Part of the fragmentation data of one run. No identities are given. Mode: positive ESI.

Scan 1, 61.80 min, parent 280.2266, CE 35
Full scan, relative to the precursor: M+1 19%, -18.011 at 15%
  83.9304 [76]
  84.9536 [18]
  109.0700 [8]
  125.9728 [9]
  179.1306 [17]
  180.1819 [15]
  197.1071 [65]
  198.1704 [100]
  262.2925 [16]
  263.2346 [28]

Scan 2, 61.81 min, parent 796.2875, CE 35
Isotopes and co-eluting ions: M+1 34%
  576.3362 [14]
  594.3636 [18]
  650.4990 [10]
  651.3880 [100]
  667.5114 [13]
  668.5344 [43]
  669.3481 [84]
  722.4117 [5]
  723.3458 [15]
  780.4952 [19]

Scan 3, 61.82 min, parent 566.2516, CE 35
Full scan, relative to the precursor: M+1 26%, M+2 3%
  403.2318 [8]
  406.3432 [8]
  419.2718 [26]
  420.2941 [69]
  421.2791 [100]
  438.3275 [13]
  439.2827 [9]
  493.2576 [11]
  549.2551 [16]
  550.3168 [48]

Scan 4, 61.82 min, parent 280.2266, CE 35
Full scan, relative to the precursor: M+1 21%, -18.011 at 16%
  83.9651 [83]
  85.0450 [18]
  100.0171 [12]
  109.0928 [13]
  179.0862 [18]
  180.1273 [17]
  197.1561 [70]
  198.0937 [100]
  262.1525 [15]
  263.2932 [25]

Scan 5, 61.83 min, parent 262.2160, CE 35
  83.9400 [100]
  96.0510 [17]
  124.0607 [15]
  135.9872 [25]
  150.0014 [19]
  164.1268 [12]
  206.1130 [88]
  233.1941 [17]
  234.2141 [58]
  244.1773 [24]

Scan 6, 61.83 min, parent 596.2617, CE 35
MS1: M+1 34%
  363.2632 [6]
  417.3285 [22]
  435.2351 [19]
  449.3286 [23]
  467.2662 [22]
  521.3159 [11]
  559.5284 [5]
  564.2748 [100]
  577.5007 [13]
  578.3289 [20]

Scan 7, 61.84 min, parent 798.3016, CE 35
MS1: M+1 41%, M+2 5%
  576.3198 [13]
  594.3718 [10]
  651.3601 [100]
  668.4449 [19]
  669.3531 [59]
  723.2360 [13]
  780.4434 [8]

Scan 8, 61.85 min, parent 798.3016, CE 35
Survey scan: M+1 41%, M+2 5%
  576.3251 [12]
  577.3531 [8]
  594.2642 [7]
  651.3801 [100]
  652.3555 [66]
  669.2655 [58]
  670.4063 [39]
  723.3013 [12]
  724.4144 [7]
  781.4356 [7]

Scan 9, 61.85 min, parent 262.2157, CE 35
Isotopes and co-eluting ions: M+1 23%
  83.9436 [100]
  96.0261 [13]
  124.0699 [17]
  136.1498 [16]
  150.0823 [17]
  206.1480 [68]
  220.1638 [13]
  233.1136 [25]
  234.2304 [58]
  244.2228 [20]

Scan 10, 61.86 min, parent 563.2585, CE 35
  256.1930 [8]
  367.1593 [8]
  385.2604 [22]
  387.3325 [6]
  434.3741 [16]
  519.3121 [5]
  544.7145 [4]
  545.5793 [22]
  546.3735 [100]

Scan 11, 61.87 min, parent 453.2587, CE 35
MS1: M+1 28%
  404.3036 [21]
  405.2497 [8]
  435.3592 [100]
  436.2816 [68]
  437.1548 [4]

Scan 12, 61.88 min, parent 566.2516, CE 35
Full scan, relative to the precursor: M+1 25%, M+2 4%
  316.2783 [8]
  401.2870 [13]
  404.2863 [10]
  419.2878 [100]
  420.2579 [22]
  437.1813 [16]
  473.3463 [8]
  491.2545 [9]
  548.2883 [60]
  549.3764 [16]

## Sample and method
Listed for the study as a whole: Petroselinum crispum, blank sample
MS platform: LTQ-FT (Thermo Fisher Scientific)
This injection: cultivar: Paramount; tissue: root; organism: Petroselinum crispum; treatment: cultivation shelf grown
Study: LC-MS analysis of parsley
Repository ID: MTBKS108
